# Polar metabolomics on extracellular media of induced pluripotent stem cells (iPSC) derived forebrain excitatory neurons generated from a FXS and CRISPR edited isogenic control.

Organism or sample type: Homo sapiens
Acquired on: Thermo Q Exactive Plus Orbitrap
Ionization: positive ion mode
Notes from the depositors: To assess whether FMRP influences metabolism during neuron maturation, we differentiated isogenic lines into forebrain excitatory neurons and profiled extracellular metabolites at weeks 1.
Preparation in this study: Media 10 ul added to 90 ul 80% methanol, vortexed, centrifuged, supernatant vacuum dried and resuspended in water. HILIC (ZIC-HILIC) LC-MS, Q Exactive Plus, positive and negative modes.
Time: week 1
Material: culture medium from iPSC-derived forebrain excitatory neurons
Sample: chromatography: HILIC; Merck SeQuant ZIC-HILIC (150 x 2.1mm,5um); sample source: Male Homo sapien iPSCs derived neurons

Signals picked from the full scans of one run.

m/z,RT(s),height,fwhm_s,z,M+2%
124.004,822,2.9e4,32,-,-
153.091,822,2.0e4,19,-,-
143.118,824,2.7e4,16,-,-
118.069,824,2.0e4,29,-,-
118.083,825,5.4e4,10,-,-
194.940,825,2.9e4,10,-,-
147.076,825,2.1e4,9,-,-
130.933,825,2.1e4,12,-,-
97.085,825,2.1e4,19,-,-
221.023,825,1.9e4,23,-,-
124.041,827,1.5e5,13,-,-
203.007,827,7.3e4,115,-,-
77.071,827,2.9e4,23,-,-
198.001,827,2.7e4,57,-,-
85.051,827,2.0e4,12,-,-
188.107,827,1.8e4,9,-,-
160.116,828,2.2e4,42,-,-
100.112,830,4.3e5,251,-,-
154.097,830,2.8e4,106,-,-
183.028,830,2.4e4,29,-,-
110.072,831,2.8e5,35,1,-
140.997,831,3.1e4,78,-,-
135.076,831,2.8e4,10,-,-
169.097,831,2.6e4,32,-,-
170.129,831,2.2e4,10,-,-
95.061,833,4.2e5,25,-,-
291.068,833,3.2e4,90,-,-
274.057,833,2.7e4,128,-,-
134.081,833,2.7e4,17,-,-
140.069,833,2.6e4,16,-,-
173.992,833,2.0e4,16,-,-
126.103,833,1.9e4,17,-,-
162.076,833,1.6e4,9,-,-
223.954,834,3.9e4,99,-,-
159.100,834,2.5e4,17,-,-
174.112,834,2.1e4,35,-,-
146.983,834,1.7e4,16,-,-
195.138,834,1.6e4,12,-,-
212.165,836,2.1e4,10,-,-
138.103,836,2.0e4,44,-,-
296.926,836,1.8e4,13,-,-
200.201,836,1.6e4,12,-,-
123.081,837,2.6e4,30,-,-
213.123,837,2.2e4,10,-,-
158.137,837,1.9e4,15,-,-
215.094,838,3.0e4,41,-,-
203.184,838,2.6e4,30,-,-
326.280,838,2.4e4,25,-,-
119.086,840,1.4e5,251,-,-
212.087,840,3.5e4,49,-,-
106.052,840,2.1e4,42,-,-
182.118,840,2.0e4,12,-,-
74.095,841,9.7e4,36,-,-
223.119,841,1.6e4,12,-,-
118.082,843,7.1e4,42,-,-
168.946,843,3.3e4,145,-,-
198.906,843,2.3e4,32,-,-
219.989,844,3.0e4,136,-,-
290.034,844,3.0e4,52,-,-
286.237,844,2.5e4,62,-,-
149.082,844,2.3e4,87,-,-
83.050,844,1.8e4,7,-,-
242.914,846,2.1e4,13,-,-
216.123,846,2.0e4,7,-,-
104.071,847,3.3e5,44,-,-
239.932,847,3.4e4,128,-,-
222.920,847,3.3e4,106,-,-
209.128,847,3.1e4,49,-,-
182.085,847,2.8e4,35,-,-
118.074,847,2.7e4,13,-,-
188.942,847,1.7e4,13,-,-
141.051,849,2.4e5,200,-,-
118.092,849,2.9e4,10,-,-
234.149,849,2.7e4,42,-,-
229.235,849,2.7e4,20,-,-
184.133,849,2.2e4,15,-,-
311.269,849,2.1e4,13,-,-
124.041,850,1.6e5,30,-,-
212.986,850,2.3e4,12,-,-
285.200,850,2.2e4,25,-,-
156.150,850,2.2e4,30,-,-
147.076,850,2.1e4,17,-,-
190.134,852,2.5e4,7,-,-
200.201,852,2.4e4,62,-,-
203.107,852,1.9e4,13,-,-
178.963,852,1.6e4,23,-,-
223.119,853,2.0e4,7,-,-
183.113,853,1.6e4,15,-,-
130.050,854,2.6e4,64,-,-
188.107,854,2.1e4,26,-,-
290.269,854,2.1e4,13,-,-
112.087,856,4.2e5,20,-,-
154.948,856,3.1e4,166,-,-
194.940,856,3.0e4,113,-,-
137.107,856,2.7e4,60,-,-
131.086,857,4.8e5,84,-,-
127.098,857,2.9e5,61,-,-
194.137,857,3.1e4,161,-,-
160.133,857,2.8e4,33,-,-
116.962,857,2.5e4,16,-,-
83.050,857,2.3e4,10,-,-
167.082,857,1.9e4,13,-,-
96.081,859,2.6e5,306,-,-
148.087,859,2.4e4,38,-,-
199.170,859,2.0e4,17,-,-
165.070,860,2.8e4,49,-,-
167.107,860,2.6e4,22,-,-
316.188,860,2.3e4,13,-,-
115.055,860,2.3e4,10,-,-
283.165,862,2.9e4,57,-,-
185.128,862,2.4e4,7,-,-
133.086,862,2.2e4,41,-,-
304.937,862,2.2e4,15,-,-
162.907,862,2.0e4,10,-,-
147.065,863,2.8e4,102,-,-
211.952,863,2.7e4,176,-,-
300.645,863,2.2e4,17,-,-
219.983,863,2.1e4,7,-,-
146.154,863,2.1e4,26,-,-
85.051,863,2.0e4,17,-,-
212.105,865,4.6e4,20,-,-
227.102,865,2.8e4,45,-,-
235.180,865,2.7e4,13,-,-
118.073,865,2.5e4,9,-,-
147.055,865,2.4e4,12,-,-
213.123,865,2.4e4,25,-,-
129.074,865,2.2e4,44,-,-
153.066,865,2.0e4,13,-,-
110.072,866,2.4e5,12,-,-
140.068,866,3.0e4,32,-,-
146.092,866,2.5e4,35,-,-
105.074,866,2.4e4,52,-,-
171.157,866,2.1e4,26,-,-
162.091,866,1.6e4,10,-,-
74.061,867,2.5e5,58,-,-
102.128,867,1.8e5,9,-,-
278.202,867,2.2e4,9,-,-
123.007,867,2.1e4,10,-,-
199.041,867,1.8e4,15,-,-
100.112,869,4.4e5,29,-,-
118.099,869,3.1e4,9,-,-
173.992,869,2.4e4,30,-,-
118.069,869,2.2e4,19,-,-
195.138,869,2.2e4,22,-,-
221.931,869,1.5e4,10,-,-
95.061,870,4.0e5,13,-,-
170.925,870,2.9e4,84,-,-
135.076,870,2.3e4,32,-,-
186.149,870,2.3e4,15,-,-
126.128,870,2.2e4,16,-,-
124.004,870,2.1e4,23,-,-
162.112,872,4.1e4,33,-,-
265.112,872,2.3e4,29,-,-
165.102,872,2.2e4,16,-,-
190.134,872,2.0e4,13,-,-
111.056,873,2.2e5,83,-,-
134.071,873,3.2e4,107,-,-
116.962,873,2.2e4,22,-,-
196.133,873,2.2e4,20,-,-
123.092,875,2.8e4,87,-,-
140.071,875,2.1e4,12,-,-
183.028,875,1.9e4,28,-,-
170.093,875,1.7e4,13,-,-
118.082,876,6.7e4,12,-,-
220.925,876,2.8e4,81,-,-
87.045,876,2.5e4,77,-,-
183.113,876,1.7e4,16,-,-
203.184,876,1.7e4,10,-,-
185.128,878,2.7e4,20,-,-
155.107,878,2.2e4,74,-,-
280.984,878,1.8e4,12,-,-
106.052,879,2.2e4,33,-,-
105.074,879,1.5e4,10,-,-
110.072,881,2.4e5,23,-,-
120.091,881,4.7e4,64,-,-
212.105,881,4.4e4,20,-,-
234.918,881,3.3e4,121,-,-
98.985,881,2.6e4,36,-,-
146.154,881,2.3e4,13,-,-
374.903,881,2.1e4,29,-,-
95.061,882,4.1e5,13,-,-
118.092,882,2.9e4,28,-,-
215.094,882,2.7e4,57,-,-
134.081,882,2.3e4,36,-,-
297.960,882,2.1e4,26,-,-
297.242,882,2.1e4,23,-,-
290.269,883,2.4e4,15,-,-
227.200,883,1.5e4,12,-,-
96.081,885,2.3e5,6,-,-
146.137,885,2.3e4,16,-,-
84.064,885,2.2e4,13,-,-
198.906,885,2.1e4,25,-,-
113.060,885,2.1e4,17,-,-
198.124,885,2.1e4,23,-,-
147.076,885,1.8e4,7,-,-
156.074,885,1.6e4,12,-,-
373.322,886,2.8e4,65,-,-
182.032,886,2.1e4,17,-,-
118.082,888,7.3e4,17,-,-
118.099,888,2.3e4,7,-,-
230.175,888,2.0e4,13,-,-
220.170,888,1.8e4,20,-,-
94.045,889,3.2e4,35,-,-
203.107,889,2.3e4,17,-,-
188.107,889,2.3e4,15,-,-
143.011,889,2.2e4,65,-,-
285.200,891,2.6e4,54,-,-
223.119,891,2.1e4,20,-,-
275.175,891,2.0e4,25,-,-
311.269,891,2.0e4,9,-,-
238.144,891,1.9e4,28,-,-
107.049,892,3.1e4,73,-,-
120.056,892,2.7e4,12,-,-
184.133,892,2.5e4,23,-,-
242.914,892,1.7e4,10,-,-
212.106,894,4.3e4,25,-,-
145.108,894,3.7e4,109,-,-
182.085,894,3.1e4,58,-,-
126.128,894,2.5e4,17,-,-
135.077,894,2.1e4,36,-,-
167.082,894,2.1e4,17,-,-
238.943,894,1.8e4,16,-,-
104.071,895,3.5e5,38,-,-
70.066,895,2.9e5,6,-,-
227.102,895,2.5e4,29,-,-
158.093,895,1.8e4,15,-,-
84.056,895,1.6e4,7,-,-
300.645,897,2.9e4,29,-,-
160.116,897,2.8e4,29,-,-
181.097,897,2.2e4,19,-,-
181.122,897,2.2e4,46,-,-
147.055,897,2.2e4,16,-,-
115.055,897,1.9e4,17,-,-
130.933,897,1.8e4,33,-,-
235.181,897,1.7e4,12,-,-
165.102,898,3.2e4,15,-,-
116.127,898,3.0e4,76,-,-
180.138,898,2.3e4,46,-,-
216.123,898,2.1e4,23,-,-
199.041,898,1.8e4,33,-,-
206.190,898,1.7e4,12,-,-
222.149,898,1.7e4,16,-,-
209.128,899,3.0e4,122,-,-
153.066,899,2.3e4,26,-,-
183.102,899,2.1e4,12,-,-
285.181,899,2.1e4,15,-,-
95.061,901,4.1e5,19,-,-
213.123,901,2.0e4,16,-,-
179.118,901,1.9e4,17,-,-
85.051,901,1.9e4,7,-,-
97.065,901,1.9e4,15,-,-
156.150,902,2.1e4,36,-,-
235.080,902,2.0e4,28,-,-
96.081,904,2.7e5,22,-,-
212.087,904,3.9e4,28,-,-
163.033,904,1.6e4,17,-,-
153.091,907,2.1e4,20,-,-
221.931,908,2.1e4,19,-,-
158.137,908,2.1e4,28,-,-
117.139,910,2.9e4,122,-,-
184.133,910,2.5e4,23,-,-
111.056,911,2.3e5,46,-,-
118.082,911,7.1e4,36,-,-
185.128,911,2.3e4,38,-,-
209.165,911,2.3e4,28,-,-
146.092,911,2.2e4,17,-,-
224.881,911,1.7e4,16,-,-
181.134,911,1.7e4,19,-,-
183.113,911,1.6e4,9,-,-
165.102,913,2.8e4,29,-,-
146.060,913,2.6e4,25,-,-
140.972,913,1.8e4,19,-,-
165.071,914,2.7e4,49,-,-
297.960,914,2.2e4,13,-,-
133.086,914,2.0e4,16,-,-
141.091,914,1.9e4,28,-,-
198.001,915,2.6e4,15,-,-
146.154,915,2.6e4,16,-,-
79.022,915,2.4e4,12,-,-
290.034,915,2.1e4,16,-,-
183.102,915,2.1e4,12,-,-
128.954,917,3.7e5,13,-,-
183.168,917,1.9e4,20,-,-
123.007,917,1.6e4,15,-,-
213.123,918,2.2e4,35,-,-
106.052,918,2.2e4,17,-,-
212.105,920,4.3e4,10,-,-
278.202,920,2.3e4,15,-,-
220.925,920,2.3e4,41,-,-
282.933,920,2.2e4,42,-,-
199.108,920,2.1e4,13,-,-
291.640,920,2.0e4,13,-,-
176.107,920,1.9e4,35,-,-
267.173,921,1.9e4,12,-,-
140.068,923,2.4e4,58,-,-
260.925,923,2.1e4,15,-,-
140.071,923,2.1e4,45,-,-
120.056,924,2.5e4,26,-,-
177.127,924,2.1e4,10,-,-
115.054,924,2.0e4,20,-,-
146.137,926,2.6e4,39,-,-
167.107,926,2.6e4,51,-,-
137.082,926,2.3e4,38,-,-
179.118,926,1.7e4,15,-,-
98.985,926,1.6e4,13,-,-
130.050,927,2.6e4,20,-,-
183.113,927,2.1e4,15,-,-
83.050,927,2.0e4,19,-,-
185.184,927,1.9e4,13,-,-
170.081,927,1.9e4,10,-,-
97.992,928,4.6e5,370,-,-
212.105,928,4.2e4,10,-,-
173.992,928,2.3e4,20,-,-
235.180,928,1.8e4,19,-,-
182.081,928,1.6e4,13,-,-
219.983,930,1.9e4,29,-,-
311.269,930,1.9e4,10,-,-
206.190,931,3.1e4,10,-,-
170.093,931,2.5e4,16,-,-
195.138,931,2.4e4,52,-,-
184.170,931,2.0e4,7,-,-
199.185,931,1.6e4,19,-,-
290.034,933,2.8e4,9,-,-
154.097,933,2.1e4,29,-,-
255.195,933,1.6e4,15,-,-
118.083,934,5.9e4,32,-,-
252.159,934,2.5e4,17,-,-
118.082,936,7.9e4,51,-,-
197.129,936,2.7e4,20,-,-
124.039,936,2.6e4,35,-,-
203.184,936,2.5e4,48,-,-
76.104,936,2.4e4,28,-,-
196.133,936,2.3e4,20,-,-
291.068,936,2.1e4,17,-,-
190.134,936,2.0e4,26,-,-
108.081,936,1.7e4,22,-,-
183.028,936,1.7e4,28,-,-
95.061,937,4.2e5,29,-,-
96.081,937,2.8e5,35,-,-
222.966,937,3.5e4,128,-,-
237.196,937,2.5e4,32,-,-
155.107,937,2.2e4,20,-,-
228.123,937,1.9e4,12,-,-
100.112,939,4.8e5,10,-,-
259.891,939,3.6e4,13,-,-
166.098,939,2.6e4,33,-,-
182.118,939,2.0e4,20,-,-
684.202,939,2.0e4,19,-,-
199.170,939,1.9e4,15,-,-
118.092,940,3.4e4,33,-,-
149.082,940,2.5e4,33,-,-
134.081,940,2.1e4,22,-,-
167.082,940,1.9e4,10,-,-
126.078,940,1.8e4,16,-,-
140.971,942,2.0e4,25,-,-
373.321,942,1.7e4,13,-,-
212.087,943,4.3e4,33,-,-
326.280,943,2.9e4,35,-,-
141.983,943,2.0e4,10,-,-
238.943,943,1.9e4,23,-,-
212.105,944,4.3e4,28,-,-
158.137,944,3.9e4,12,-,-
88.079,944,3.5e4,9,-,-
197.017,944,2.9e4,10,-,-
160.153,944,2.3e4,26,-,-
185.184,944,2.1e4,32,-,-
173.992,944,2.0e4,29,-,-
115.123,946,4.2e5,160,1,-
156.150,946,2.6e4,35,-,-
183.113,946,2.0e4,19,-,-
142.142,946,2.0e4,10,-,-
74.095,947,1.1e5,6,-,-
291.640,947,3.2e4,29,-,-
209.154,947,2.3e4,26,-,-
221.932,947,2.2e4,38,-,-
203.184,947,2.2e4,38,-,-
146.060,947,2.1e4,12,-,-
148.087,947,1.9e4,7,-,-
100.112,949,4.7e5,29,-,-
70.066,949,3.1e5,54,-,-
188.107,949,2.2e4,10,-,-
130.933,949,2.0e4,22,-,-
169.170,950,1.8e4,10,-,-
113.091,950,1.6e4,20,-,-
163.123,950,1.6e4,16,-,-
74.105,952,3.7e4,7,-,-
118.074,952,2.3e4,10,-,-
196.133,952,2.1e4,38,-,-
123.007,952,2.0e4,12,-,-
95.061,953,4.1e5,20,-,-
183.168,953,2.5e4,30,-,-
139.075,953,2.0e4,13,-,-
147.055,953,2.0e4,15,-,-
282.933,955,2.8e4,36,-,-
106.053,955,2.2e4,17,-,-
228.123,955,2.1e4,17,-,-
70.066,956,3.2e5,19,-,-
182.085,956,2.5e4,29,-,-
195.138,956,2.1e4,29,-,-
290.034,956,1.8e4,20,-,-
